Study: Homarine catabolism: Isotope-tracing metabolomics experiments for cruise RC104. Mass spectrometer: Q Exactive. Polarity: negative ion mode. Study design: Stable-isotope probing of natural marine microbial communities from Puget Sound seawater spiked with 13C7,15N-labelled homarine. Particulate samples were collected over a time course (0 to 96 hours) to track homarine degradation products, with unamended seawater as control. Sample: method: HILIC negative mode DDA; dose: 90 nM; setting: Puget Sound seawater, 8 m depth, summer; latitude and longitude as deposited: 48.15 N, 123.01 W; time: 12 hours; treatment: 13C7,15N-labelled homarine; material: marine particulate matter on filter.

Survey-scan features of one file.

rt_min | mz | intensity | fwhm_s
9.95 | 120.0554 | 8.2e4 | 16
9.95 | 107.0431 | 7.4e4 | 16
9.95 | 253.0925 | 6.2e4 | 15
9.95 | 147.0665 | 5.8e4 | 8
9.95 | 93.0081 | 5.7e4 | 6
9.95 | 90.0084 | 4.2e4 | 7
9.95 | 291.0664 | 3.6e4 | 14
9.95 | 172.0618 | 3.2e4 | 6
9.95 | 189.0773 | 2.7e4 | 12
9.95 | 119.0238 | 2.7e4 | 8
9.95 | 149.0454 | 2.6e4 | 8
9.95 | 190.0725 | 2.6e4 | 9
9.95 | 141.0657 | 2.5e4 | 13
9.95 | 133.0395 | 2.5e4 | 10
9.95 | 161.0822 | 2.3e4 | 12
9.95 | 116.0024 | 2.3e4 | 6
9.95 | 180.8587 | 2.2e4 | 74
9.95 | 188.8470 | 2.1e4 | 29
9.95 | 89.0132 | 2.1e4 | 8
9.95 | 113.0343 | 2.0e4 | 12
9.95 | 173.0822 | 2.0e4 | 13
9.95 | 177.0773 | 2.0e4 | 42
9.95 | 202.0727 | 1.9e4 | 7
9.95 | 123.0187 | 1.6e4 | 11
9.95 | 169.9164 | 1.5e4 | 29
9.97 | 96.9207 | 5.2e4 | 16
9.97 | 102.0547 | 4.5e4 | 14
9.97 | 116.8921 | 2.3e4 | 7
9.97 | 117.9996 | 1.5e4 | 12
9.99 | 116.0241 | 3.0e4 | 33
9.99 | 132.0654 | 2.6e4 | 23
9.99 | 212.9474 | 2.4e4 | 26
9.99 | 314.9051 | 2.4e4 | 27
9.99 | 146.0348 | 2.0e4 | 27
10.00 | 61.0174 | 4.9e4 | 14
10.00 | 228.8056 | 2.5e4 | 19
10.00 | 61.0022 | 1.6e4 | 50
10.00 | 206.1623 | 1.4e4 | 9
10.00 | 61.0206 | 1.3e4 | 10
10.00 | 115.0387 | 1.2e4 | 14
10.02 | 224.8113 | 6.3e4 | 22
10.02 | 226.8084 | 4.1e4 | 24
10.02 | 190.8441 | 1.4e4 | 16
10.04 | 136.8619 | 8.0e4 | 33
10.04 | 166.8342 | 3.8e4 | 29
10.04 | 187.0967 | 2.1e4 | 43
10.04 | 189.8797 | 2.0e4 | 24
10.04 | 138.8590 | 1.9e4 | 22
10.04 | 282.7703 | 1.4e4 | 4
10.06 | 61.0165 | 9.1e4 | 12
10.06 | 114.9189 | 7.4e4 | 18
10.06 | 215.0320 | 2.6e4 | 13
10.06 | 128.9979 | 2.3e4 | 12
10.06 | 313.9081 | 1.4e4 | 15
10.08 | 258.9208 | 2.5e4 | 42
10.10 | 96.9208 | 6.6e4 | 11
10.10 | 116.0025 | 4.0e4 | 12
10.10 | 210.9310 | 3.1e4 | 37
10.12 | 312.9080 | 4.4e4 | 31
10.12 | 61.0095 | 1.7e4 | 8
10.12 | 123.9009 | 1.4e4 | 24
10.14 | 330.9185 | 3.3e4 | 25
10.14 | 94.0285 | 1.4e4 | 13
10.14 | 311.9118 | 1.3e4 | 18
10.16 | 286.9116 | 2.5e4 | 23
10.16 | 232.9241 | 2.2e4 | 22
10.16 | 183.9507 | 2.2e4 | 31
10.16 | 196.0640 | 1.7e4 | 36
10.16 | 150.8855 | 1.2e4 | 12
10.16 | 93.0164 | 1.2e4 | 13
10.18 | 97.9718 | 9.1e4 | 19
10.18 | 154.9928 | 7.2e4 | 16
10.18 | 159.0663 | 4.9e4 | 10
10.18 | 172.0273 | 2.7e4 | 20
10.18 | 96.9530 | 2.7e4 | 13
10.18 | 308.8594 | 2.7e4 | 9
10.18 | 84.0190 | 1.9e4 | 10
10.18 | 69.0081 | 1.8e4 | 37
10.18 | 115.9196 | 1.8e4 | 19
10.18 | 123.0187 | 1.8e4 | 22
10.18 | 173.0460 | 1.6e4 | 16
10.18 | 332.9157 | 1.6e4 | 47
10.18 | 254.9382 | 1.4e4 | 16
10.20 | 198.9536 | 5.7e4 | 52
10.20 | 110.0347 | 4.4e4 | 8
10.20 | 98.0234 | 4.4e4 | 14
10.20 | 252.9412 | 3.5e4 | 53
10.20 | 186.0776 | 3.5e4 | 9
10.20 | 125.0344 | 3.1e4 | 15
10.20 | 169.8342 | 2.5e4 | 4
10.20 | 186.8499 | 2.0e4 | 39
10.20 | 61.0043 | 1.4e4 | 13
10.20 | 146.9693 | 1.2e4 | 10
10.22 | 163.0615 | 5.0e4 | 15
10.22 | 177.0395 | 3.1e4 | 23
10.22 | 216.9335 | 2.8e4 | 11
10.22 | 156.9899 | 2.8e4 | 14
10.22 | 189.0773 | 2.0e4 | 14
10.22 | 152.8826 | 1.6e4 | 14
10.22 | 248.9729 | 1.5e4 | 13
10.22 | 166.9327 | 1.5e4 | 13
10.25 | 216.0983 | 8.1e4 | 32
10.25 | 96.9207 | 7.8e4 | 5
10.25 | 131.0351 | 7.2e4 | 19
10.25 | 119.0238 | 2.1e4 | 19
10.25 | 173.0819 | 2.1e4 | 19
10.25 | 165.0771 | 2.0e4 | 9
10.25 | 89.0131 | 1.9e4 | 10
10.25 | 164.9356 | 1.9e4 | 14
10.25 | 161.0824 | 1.5e4 | 9
10.27 | 136.8619 | 7.6e4 | 32
10.27 | 208.9340 | 7.5e4 | 35
10.27 | 244.0822 | 5.4e4 | 21
10.27 | 116.0026 | 4.6e4 | 10
10.27 | 168.8352 | 3.7e4 | 26
10.31 | 246.0568 | 6.8e4 | 71
10.31 | 159.0764 | 3.4e4 | 22
10.31 | 71.0125 | 2.2e4 | 22
10.31 | 328.1683 | 1.7e4 | 18
10.31 | 100.0026 | 1.5e4 | 55
10.31 | 96.7223 | 1.4e4 | 23
10.33 | 97.9727 | 1.6e4 | 10
10.33 | 161.0456 | 1.5e4 | 13
10.33 | 190.0725 | 1.3e4 | 10
10.35 | 96.9858 | 2.0e4 | 32
10.35 | 113.0343 | 1.8e4 | 11
10.35 | 197.9572 | 1.6e4 | 37
10.35 | 152.0454 | 1.2e4 | 15
10.37 | 116.0026 | 6.1e4 | 6
10.37 | 61.0165 | 5.9e4 | 14
10.37 | 125.9451 | 5.0e4 | 22
10.37 | 184.0065 | 4.3e4 | 34
10.37 | 110.8977 | 4.1e4 | 43
10.37 | 123.9481 | 3.6e4 | 31
10.37 | 106.9214 | 2.8e4 | 15
10.37 | 193.9782 | 2.3e4 | 33
10.37 | 115.9196 | 2.1e4 | 12
10.37 | 270.1111 | 1.8e4 | 10
10.37 | 185.9487 | 1.5e4 | 22
10.37 | 132.9531 | 1.5e4 | 14
10.39 | 96.9208 | 7.4e4 | 44
10.39 | 250.0484 | 5.0e4 | 51
10.39 | 108.9185 | 3.5e4 | 14
10.39 | 87.0074 | 3.3e4 | 84
10.39 | 195.9753 | 3.1e4 | 17
10.39 | 130.0497 | 2.4e4 | 16
10.42 | 98.9726 | 8.8e4 | 42
10.42 | 149.0448 | 2.1e4 | 55
10.42 | 96.9854 | 2.0e4 | 24
10.42 | 99.9244 | 1.3e4 | 24
10.44 | 140.9747 | 8.8e4 | 27
10.44 | 116.0340 | 2.7e4 | 49
10.46 | 89.9683 | 8.4e4 | 27
10.46 | 144.9688 | 3.1e4 | 27
10.46 | 95.9844 | 1.7e4 | 31
10.48 | 127.9422 | 1.6e4 | 19
10.48 | 197.9724 | 1.5e4 | 25
10.48 | 210.0588 | 1.4e4 | 9
10.50 | 155.0203 | 1.5e4 | 10
10.52 | 91.9653 | 1.7e4 | 22
10.52 | 146.0236 | 1.5e4 | 17
10.52 | 150.8598 | 1.3e4 | 17
10.54 | 117.9997 | 4.2e4 | 38
10.57 | 130.9560 | 3.1e4 | 64
10.57 | 96.9859 | 2.1e4 | 15
10.57 | 204.8246 | 1.6e4 | 36
10.59 | 168.8352 | 3.9e4 | 14
10.59 | 165.0773 | 3.3e4 | 33
10.59 | 159.0660 | 2.3e4 | 9
10.59 | 96.7221 | 1.6e4 | 18
10.61 | 112.9843 | 5.5e4 | 61
10.61 | 253.0925 | 4.9e4 | 18
10.61 | 130.8964 | 2.8e4 | 18
10.61 | 130.8786 | 2.0e4 | 11
10.63 | 246.1091 | 4.3e4 | 36
10.65 | 108.9006 | 4.8e4 | 70
10.65 | 181.0708 | 3.9e4 | 16
10.65 | 166.0743 | 3.4e4 | 29
10.65 | 105.0180 | 3.4e4 | 49
10.65 | 166.8351 | 2.6e4 | 43
10.65 | 179.0551 | 2.0e4 | 32
10.65 | 143.0338 | 1.5e4 | 13
10.67 | 148.8627 | 9.0e4 | 51
10.67 | 96.9530 | 3.0e4 | 24
10.67 | 173.0818 | 1.6e4 | 11
10.67 | 212.2370 | 1.6e4 | 20
10.67 | 123.9009 | 1.6e4 | 26
10.67 | 130.9950 | 1.4e4 | 19
10.67 | 396.9115 | 1.3e4 | 17
10.70 | 120.0555 | 7.0e4 | 11
10.70 | 157.0508 | 3.7e4 | 5
10.70 | 175.0616 | 3.1e4 | 38
10.70 | 273.1203 | 2.9e4 | 27
10.70 | 112.9980 | 2.2e4 | 56
10.70 | 198.0777 | 2.0e4 | 9
10.70 | 146.0349 | 1.6e4 | 9
10.70 | 164.0455 | 1.6e4 | 30
10.70 | 225.0886 | 1.3e4 | 11
10.71 | 61.0141 | 2.0e4 | 29
10.71 | 284.2674 | 1.4e4 | 17
10.71 | 62.0125 | 1.3e4 | 10
10.71 | 248.9729 | 1.3e4 | 9
10.73 | 122.0347 | 6.7e4 | 10
10.73 | 159.0665 | 4.1e4 | 9
10.73 | 216.8557 | 3.3e4 | 39
10.73 | 99.0186 | 3.1e4 | 23
10.73 | 146.0712 | 2.7e4 | 38
10.73 | 168.8837 | 2.1e4 | 49
10.73 | 69.0081 | 2.1e4 | 15
10.73 | 96.0554 | 2.0e4 | 16
10.73 | 172.0274 | 2.0e4 | 18
10.73 | 123.0187 | 1.9e4 | 11
10.73 | 138.0661 | 1.7e4 | 13
10.73 | 61.0059 | 1.5e4 | 16
10.73 | 184.0620 | 1.4e4 | 7
10.73 | 123.6777 | 1.2e4 | 41
10.75 | 63.9912 | 5.7e4 | 61
10.75 | 61.9839 | 2.9e4 | 46
10.75 | 116.9164 | 2.2e4 | 31
10.75 | 186.8499 | 2.1e4 | 35
10.77 | 98.9726 | 8.8e4 | 6
10.77 | 96.9534 | 4.0e4 | 6
10.77 | 100.9697 | 3.8e4 | 64
10.77 | 188.8470 | 2.8e4 | 35
10.77 | 338.9655 | 2.3e4 | 25
10.77 | 97.2155 | 1.8e4 | 24
10.77 | 174.8277 | 1.7e4 | 29
10.77 | 119.0238 | 1.4e4 | 13
10.80 | 61.0361 | 4.6e4 | 4
10.80 | 102.0183 | 2.5e4 | 33
10.80 | 282.7703 | 2.5e4 | 25
10.80 | 178.8579 | 1.4e4 | 18
10.80 | 202.8276 | 1.2e4 | 15
10.82 | 171.8309 | 3.9e4 | 14
10.82 | 172.9100 | 2.8e4 | 40
10.84 | 61.9780 | 1.7e4 | 54
10.84 | 314.9051 | 1.5e4 | 18
10.84 | 152.0454 | 1.3e4 | 11
10.86 | 166.8356 | 3.6e4 | 16
10.86 | 240.7890 | 3.0e4 | 25
10.86 | 340.9627 | 2.2e4 | 9
10.86 | 250.8354 | 1.6e4 | 20
10.86 | 93.0168 | 1.2e4 | 10
10.88 | 164.8385 | 8.5e4 | 62
10.88 | 398.9087 | 1.8e4 | 16
10.88 | 98.9476 | 1.6e4 | 25
10.88 | 133.0314 | 1.4e4 | 16
10.88 | 277.0927 | 1.3e4 | 11
10.90 | 131.0351 | 8.9e4 | 5
10.90 | 133.0507 | 7.4e4 | 12
10.90 | 171.0667 | 5.6e4 | 6
10.90 | 159.0665 | 3.5e4 | 18
10.90 | 61.9902 | 3.1e4 | 45
10.90 | 189.0774 | 3.0e4 | 12
10.90 | 172.0619 | 2.6e4 | 20
10.90 | 116.0241 | 2.5e4 | 25
10.90 | 225.0242 | 2.5e4 | 11
10.90 | 211.2785 | 2.3e4 | 16
10.90 | 166.0807 | 2.1e4 | 20
10.92 | 149.0670 | 1.9e4 | 20
10.92 | 61.0026 | 1.5e4 | 22
10.94 | 160.0605 | 3.5e4 | 30
10.94 | 169.9164 | 3.2e4 | 15
10.94 | 62.9841 | 2.7e4 | 59
10.94 | 179.0930 | 2.2e4 | 21
10.94 | 242.7862 | 2.0e4 | 35
10.94 | 238.7920 | 1.9e4 | 27
10.94 | 170.8808 | 1.7e4 | 46
10.94 | 192.8734 | 1.7e4 | 26
10.94 | 204.8568 | 1.5e4 | 25
10.94 | 195.9347 | 1.5e4 | 35
10.94 | 150.8856 | 1.2e4 | 6
10.96 | 214.8585 | 6.9e4 | 27
10.96 | 157.0608 | 4.1e4 | 12
10.96 | 137.9438 | 3.3e4 | 21
10.96 | 223.8152 | 2.3e4 | 20
10.98 | 190.8762 | 5.6e4 | 35
10.98 | 117.9997 | 2.7e4 | 11
10.98 | 190.8441 | 2.2e4 | 40
10.98 | 76.9576 | 2.1e4 | 13
10.98 | 96.0554 | 2.0e4 | 12
10.98 | 97.2156 | 1.7e4 | 21
10.98 | 97.9727 | 1.7e4 | 41
10.98 | 137.8906 | 1.4e4 | 13
10.98 | 128.8641 | 1.2e4 | 21
11.00 | 93.9594 | 9.0e4 | 53
11.00 | 61.0171 | 6.2e4 | 11
11.00 | 96.9530 | 3.8e4 | 14
11.00 | 95.9564 | 3.1e4 | 45
11.00 | 189.8797 | 3.0e4 | 25
11.00 | 96.9508 | 2.6e4 | 20
11.00 | 230.8030 | 1.7e4 | 12
11.00 | 205.8490 | 1.6e4 | 24
11.00 | 130.8604 | 1.3e4 | 23
11.00 | 150.9174 | 1.3e4 | 20
11.00 | 123.6563 | 1.3e4 | 11
11.02 | 61.1150 | 9.2e4 | 33
11.02 | 99.9688 | 6.0e4 | 53
11.02 | 97.0185 | 2.2e4 | 12
11.02 | 236.1134 | 2.1e4 | 16
11.02 | 118.0497 | 1.3e4 | 9
11.05 | 206.8453 | 9.2e4 | 30
11.05 | 222.8143 | 8.0e4 | 26
11.05 | 170.9127 | 7.8e4 | 53
11.05 | 96.9624 | 4.9e4 | 44
11.05 | 166.8357 | 3.8e4 | 17
11.05 | 312.1297 | 2.3e4 | 16
11.05 | 222.8229 | 1.7e4 | 25
11.05 | 174.0762 | 1.5e4 | 15
11.07 | 208.8423 | 5.9e4 | 31
11.07 | 96.9208 | 4.9e4 | 10
11.07 | 225.8122 | 3.7e4 | 22
11.07 | 130.8970 | 2.9e4 | 27
11.07 | 171.9135 | 2.2e4 | 39
11.07 | 213.8619 | 2.1e4 | 31
11.07 | 132.0290 | 1.5e4 | 19
11.07 | 61.0204 | 1.4e4 | 19
11.07 | 97.0190 | 1.2e4 | 14
11.08 | 212.8611 | 5.2e4 | 44
11.08 | 96.9862 | 2.2e4 | 16
11.08 | 61.0138 | 2.2e4 | 11
11.08 | 172.8780 | 1.6e4 | 7
11.08 | 202.8596 | 1.2e4 | 20
11.10 | 168.9156 | 8.3e4 | 61
11.10 | 110.9332 | 5.6e4 | 43
11.10 | 204.8480 | 5.1e4 | 36
11.10 | 286.1062 | 4.1e4 | 14
11.10 | 211.2788 | 2.5e4 | 16
11.10 | 207.8459 | 2.4e4 | 34
11.10 | 199.0040 | 2.3e4 | 20
11.10 | 96.7223 | 2.2e4 | 36
11.10 | 84.0190 | 2.0e4 | 12
11.10 | 172.0274 | 1.7e4 | 16
11.10 | 69.0081 | 1.5e4 | 14
11.12 | 159.8440 | 1.5e4 | 9
11.12 | 248.9730 | 1.5e4 | 14
11.14 | 185.9271 | 2.1e4 | 22
11.17 | 217.0292 | 6.1e4 | 19
11.17 | 166.8339 | 5.5e4 | 30
11.17 | 184.8933 | 3.9e4 | 25
11.17 | 168.8311 | 2.6e4 | 17
11.17 | 186.8904 | 2.6e4 | 18
11.17 | 163.8385 | 2.3e4 | 18
11.17 | 246.8699 | 2.2e4 | 11
11.19 | 96.9532 | 3.4e4 | 9
11.19 | 161.8413 | 2.8e4 | 24
11.19 | 76.9576 | 1.2e4 | 9
11.21 | 228.9039 | 3.3e4 | 13
11.21 | 226.9065 | 2.9e4 | 18
11.21 | 138.8590 | 2.3e4 | 13
11.21 | 89.0132 | 1.6e4 | 31
11.21 | 98.9592 | 1.5e4 | 13
11.21 | 208.9085 | 1.4e4 | 9
11.23 | 209.9483 | 8.9e4 | 9
11.23 | 136.8620 | 7.8e4 | 39
11.23 | 158.8457 | 5.4e4 | 14
11.23 | 171.8310 | 4.5e4 | 19
11.23 | 61.9980 | 3.2e4 | 31
11.23 | 242.8841 | 1.5e4 | 9
11.26 | 172.8292 | 8.6e4 | 20
11.26 | 152.9466 | 5.6e4 | 17
11.26 | 157.0509 | 5.4e4 | 11
11.26 | 201.8013 | 5.1e4 | 11
11.26 | 166.9270 | 5.0e4 | 9
11.26 | 174.8281 | 3.9e4 | 9
11.26 | 90.0084 | 2.9e4 | 24
11.26 | 116.0241 | 2.6e4 | 12
11.26 | 190.9420 | 1.9e4 | 9
11.26 | 193.8148 | 1.9e4 | 15
11.26 | 174.8386 | 1.8e4 | 18
11.26 | 140.0454 | 1.8e4 | 12
11.26 | 209.9412 | 1.7e4 | 11
11.26 | 133.0589 | 1.7e4 | 47
11.26 | 244.8814 | 1.6e4 | 8
11.26 | 132.9514 | 1.5e4 | 17
11.26 | 187.0613 | 1.3e4 | 39
11.28 | 131.0351 | 7.0e4 | 27
11.28 | 151.9501 | 3.4e4 | 22
11.28 | 95.0237 | 3.4e4 | 18
11.28 | 208.9404 | 3.2e4 | 9
11.28 | 210.9377 | 3.1e4 | 5
11.28 | 172.8311 | 2.9e4 | 18
11.28 | 94.9628 | 2.9e4 | 13
11.28 | 168.9242 | 2.1e4 | 17
11.28 | 224.9180 | 2.0e4 | 12
11.28 | 152.0454 | 1.6e4 | 29
11.28 | 154.9450 | 1.4e4 | 26
11.30 | 115.0388 | 3.9e4 | 23
11.30 | 221.1539 | 1.3e4 | 21
11.32 | 129.0181 | 8.6e4 | 21
11.32 | 212.0163 | 2.9e4 | 17
11.32 | 199.1695 | 1.2e4 | 12
11.32 | 117.0908 | 1.2e4 | 5
11.34 | 159.0664 | 4.1e4 | 7
11.34 | 243.0982 | 3.9e4 | 19
11.34 | 71.0125 | 3.9e4 | 47
11.34 | 121.0282 | 3.7e4 | 15
11.34 | 211.9116 | 2.9e4 | 12
11.34 | 161.0450 | 1.8e4 | 19
11.34 | 76.9967 | 1.7e4 | 30
